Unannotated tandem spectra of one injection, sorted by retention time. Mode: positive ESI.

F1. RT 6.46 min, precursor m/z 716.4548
strong (>30%): 133.085 683.419 683.921 684.423
medium (5-30%): 247.208 407.210 691.401 691.904 713.422 713.923

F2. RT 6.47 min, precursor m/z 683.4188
strong (>30%): 683.418
weak (<5%): 89.059 121.063 133.085 177.112 247.206 640.365 680.408 680.910 681.414

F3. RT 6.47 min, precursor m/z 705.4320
strong (>30%): 705.431
medium (5-30%): 365.139
weak (<5%): 89.059 133.085 177.113 247.207 366.143 702.424 702.924 703.428

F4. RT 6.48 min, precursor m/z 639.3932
strong (>30%): 639.390
weak (<5%): 89.059 121.064 133.085 177.112 247.208 596.337 636.381 636.884 637.385

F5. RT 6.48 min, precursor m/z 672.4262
strong (>30%): 639.390 639.892
medium (5-30%): 89.059 133.085 177.112 407.208 451.234 640.394 647.373 669.392

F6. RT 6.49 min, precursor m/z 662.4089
strong (>30%): 662.407
weak (<5%): 89.059 133.085 247.207 659.397

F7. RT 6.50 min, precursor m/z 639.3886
strong (>30%): 639.388
weak (<5%): 89.058 121.063 133.085 177.111 247.205 596.333 636.379 636.883 637.381

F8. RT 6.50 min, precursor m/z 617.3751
strong (>30%): 617.374
weak (<5%): 89.059 121.064 133.085 247.205 540.011 574.318 614.364 614.868 615.365

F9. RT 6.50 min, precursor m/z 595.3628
strong (>30%): 595.360
weak (<5%): 89.058 121.064 133.085 177.111 247.206 552.305 592.352 592.855 593.355

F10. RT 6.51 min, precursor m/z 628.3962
strong (>30%): 595.359 595.861
medium (5-30%): 89.059 133.085 247.205 407.206 451.232 495.258 596.363 603.342

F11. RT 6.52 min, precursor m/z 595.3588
strong (>30%): 595.358
weak (<5%): 89.058 121.063 133.084 247.206 592.349 592.852 593.353

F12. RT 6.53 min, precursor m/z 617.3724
strong (>30%): 617.371
weak (<5%): 133.085 477.990 540.007 558.021 614.363 614.698 614.865 615.029 615.364

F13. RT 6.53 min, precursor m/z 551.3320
strong (>30%): 551.331
weak (<5%): 89.058 121.062 133.084 247.204 508.277 548.323 548.823 549.326

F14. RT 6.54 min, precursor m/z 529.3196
strong (>30%): 529.318
weak (<5%): 89.058 121.063 133.084 177.110 247.205 486.264 526.309 526.813 527.313

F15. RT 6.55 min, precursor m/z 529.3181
strong (>30%): 529.317
weak (<5%): 89.058 121.063 133.084 177.110 247.206 526.311 526.641 526.809 527.309

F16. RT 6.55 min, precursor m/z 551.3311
strong (>30%): 551.331
weak (<5%): 89.058 121.063 133.085 177.111 247.205 331.173 548.325 548.825 549.325

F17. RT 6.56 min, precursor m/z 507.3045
strong (>30%): 507.304
weak (<5%): 89.058 121.063 133.084 331.174 444.232 463.255 504.295 504.795 505.300

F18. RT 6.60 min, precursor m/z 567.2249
strong (>30%): 567.224
medium (5-30%): 347.112 445.186
weak (<5%): 233.077 348.115 446.190 447.189 563.863 564.367 565.343

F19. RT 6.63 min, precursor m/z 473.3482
strong (>30%): 473.348
weak (<5%): 431.161 449.176 471.317

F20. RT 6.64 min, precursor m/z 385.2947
strong (>30%): 385.294
medium (5-30%): 385.179

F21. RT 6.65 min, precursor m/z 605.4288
strong (>30%): 605.429
medium (5-30%): 602.370 602.871
weak (<5%): 133.084 138.092 319.227 602.212 603.221 603.371 603.877

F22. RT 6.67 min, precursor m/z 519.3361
strong (>30%): 517.375 519.336

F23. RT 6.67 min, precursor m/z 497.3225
strong (>30%): 497.322
weak (<5%): 89.058 133.084 397.177 415.188 433.197 477.302 494.317 494.815 495.309

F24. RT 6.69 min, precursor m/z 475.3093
strong (>30%): 473.348 475.308
weak (<5%): 472.300 472.805

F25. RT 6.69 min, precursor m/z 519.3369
strong (>30%): 517.375 519.336
weak (<5%): 133.084 516.328

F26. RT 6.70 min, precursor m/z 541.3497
strong (>30%): 541.349
weak (<5%): 89.058 133.085 415.189 538.341 538.843 539.346

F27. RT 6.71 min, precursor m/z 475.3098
strong (>30%): 473.348 475.309
weak (<5%): 89.058 133.084 472.301 472.803

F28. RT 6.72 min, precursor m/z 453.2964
strong (>30%): 453.296
weak (<5%): 85.099 89.058 133.086 177.112 189.041 385.179 450.289 450.788 451.294

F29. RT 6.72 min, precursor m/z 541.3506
strong (>30%): 541.350
weak (<5%): 89.059 133.086 379.164 538.340 538.841

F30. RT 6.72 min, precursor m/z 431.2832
strong (>30%): 429.321 431.281
weak (<5%): 133.086 406.766 428.272 428.774

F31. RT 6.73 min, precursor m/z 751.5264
strong (>30%): 751.526
weak (<5%): 749.460 749.511

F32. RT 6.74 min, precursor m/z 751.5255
strong (>30%): 751.525
weak (<5%): 749.455 749.509

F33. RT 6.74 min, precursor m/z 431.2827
strong (>30%): 429.321 431.281
medium (5-30%): 428.271 428.773
weak (<5%): 89.058 133.084 406.260

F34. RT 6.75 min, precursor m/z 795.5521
strong (>30%): 795.552

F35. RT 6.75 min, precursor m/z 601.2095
strong (>30%): 601.209
medium (5-30%): 233.078 381.096 479.171
weak (<5%): 133.085 234.082 261.110 382.100 421.129 480.175

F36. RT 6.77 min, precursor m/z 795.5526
strong (>30%): 795.553

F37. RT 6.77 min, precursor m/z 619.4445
strong (>30%): 619.444
medium (5-30%): 540.010
weak (<5%): 393.974 413.978 415.976 455.987 475.997 477.992 558.020 617.429

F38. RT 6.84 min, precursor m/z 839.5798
strong (>30%): 839.580
weak (<5%): 837.562

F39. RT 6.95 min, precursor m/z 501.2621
strong (>30%): 501.262
medium (5-30%): 215.044 343.130 345.144 371.125 399.193 401.207 427.188 445.200 446.203

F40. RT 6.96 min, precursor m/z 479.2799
strong (>30%): 136.998 219.005
medium (5-30%): 172.998 191.010 200.994 220.008 237.015 275.067 293.079 477.319

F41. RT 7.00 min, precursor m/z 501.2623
strong (>30%): 325.198 443.338 444.343 459.297 499.360 501.263
medium (5-30%): 135.116 319.140 445.199 498.330

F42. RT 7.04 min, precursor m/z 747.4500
strong (>30%): 445.235
medium (5-30%): 315.098 389.173 446.239
weak (<5%): 371.160 447.240

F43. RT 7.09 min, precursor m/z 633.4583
strong (>30%): 633.458
weak (<5%): 575.427 631.426

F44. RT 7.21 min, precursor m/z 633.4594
strong (>30%): 633.459
weak (<5%): 261.111 262.117 337.102 357.415 409.122 410.137 630.243 631.245 631.434

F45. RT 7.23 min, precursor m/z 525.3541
strong (>30%): 525.353
weak (<5%): 85.102 89.056 133.085 177.110 327.203 485.330 522.343 523.319 523.385

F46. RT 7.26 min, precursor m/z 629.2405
strong (>30%): 261.109 629.240
medium (5-30%): 409.127 410.130 507.201
weak (<5%): 262.111 287.089 508.207 626.337 627.384

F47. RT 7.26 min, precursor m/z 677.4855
strong (>30%): 677.486
medium (5-30%): 337.102 365.138 366.141 675.459
weak (<5%): 149.057 338.112 493.332 631.412 675.417

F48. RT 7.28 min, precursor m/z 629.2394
strong (>30%): 261.109 629.240
medium (5-30%): 409.126 410.132 507.203 508.208
weak (<5%): 262.114 287.093 626.339 627.433

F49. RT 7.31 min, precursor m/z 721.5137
strong (>30%): 721.514
weak (<5%): 407.187 718.501 718.714 719.319 719.433 719.496 719.926

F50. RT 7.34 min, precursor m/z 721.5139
strong (>30%): 721.514
medium (5-30%): 365.145 719.439
weak (<5%): 717.935 718.443

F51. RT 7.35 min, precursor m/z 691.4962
strong (>30%): 691.499
medium (5-30%): 689.472
weak (<5%): 337.107 633.460 688.458 689.413

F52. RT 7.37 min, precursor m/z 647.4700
strong (>30%): 647.474
medium (5-30%): 337.106 531.267
weak (<5%): 338.107 532.269 543.253 579.279 644.428 645.393 645.451

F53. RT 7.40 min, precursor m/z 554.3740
strong (>30%): 554.374
weak (<5%): 95.049 493.329 510.285 511.292 551.335 551.641 551.869 552.277 552.360

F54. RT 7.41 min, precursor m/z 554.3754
strong (>30%): 554.374
weak (<5%): 109.099 510.277 511.289 516.310 551.630

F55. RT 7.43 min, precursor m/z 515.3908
strong (>30%): 515.392
medium (5-30%): 513.356
weak (<5%): 194.937 397.276 495.350 497.365

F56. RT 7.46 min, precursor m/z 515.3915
strong (>30%): 515.392
medium (5-30%): 513.357
weak (<5%): 233.077 397.272 399.286 457.337

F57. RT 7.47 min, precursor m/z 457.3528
strong (>30%): 457.351
medium (5-30%): 245.226 439.358
weak (<5%): 95.083 121.099 123.115 135.116 421.348 440.360 455.349

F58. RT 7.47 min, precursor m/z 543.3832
strong (>30%): 117.090 175.133 313.195 331.209 389.255 429.274 447.300 505.330 541.339 543.384

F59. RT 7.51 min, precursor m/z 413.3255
strong (>30%): 413.325
medium (5-30%): 295.190 313.208 331.216 411.362
weak (<5%): 81.068 107.083 199.153 393.355

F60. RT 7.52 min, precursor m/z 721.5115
strong (>30%): 721.511
weak (<5%): 718.416 718.484 719.441

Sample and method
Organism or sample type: Homo sapiens
Instrument: maXis
Study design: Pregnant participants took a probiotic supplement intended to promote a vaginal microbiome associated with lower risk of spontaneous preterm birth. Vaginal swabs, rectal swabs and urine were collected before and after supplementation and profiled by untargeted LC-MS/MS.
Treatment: before probiotic supplement
Material: rectal swab
Method: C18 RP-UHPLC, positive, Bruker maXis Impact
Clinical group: pregnant
Data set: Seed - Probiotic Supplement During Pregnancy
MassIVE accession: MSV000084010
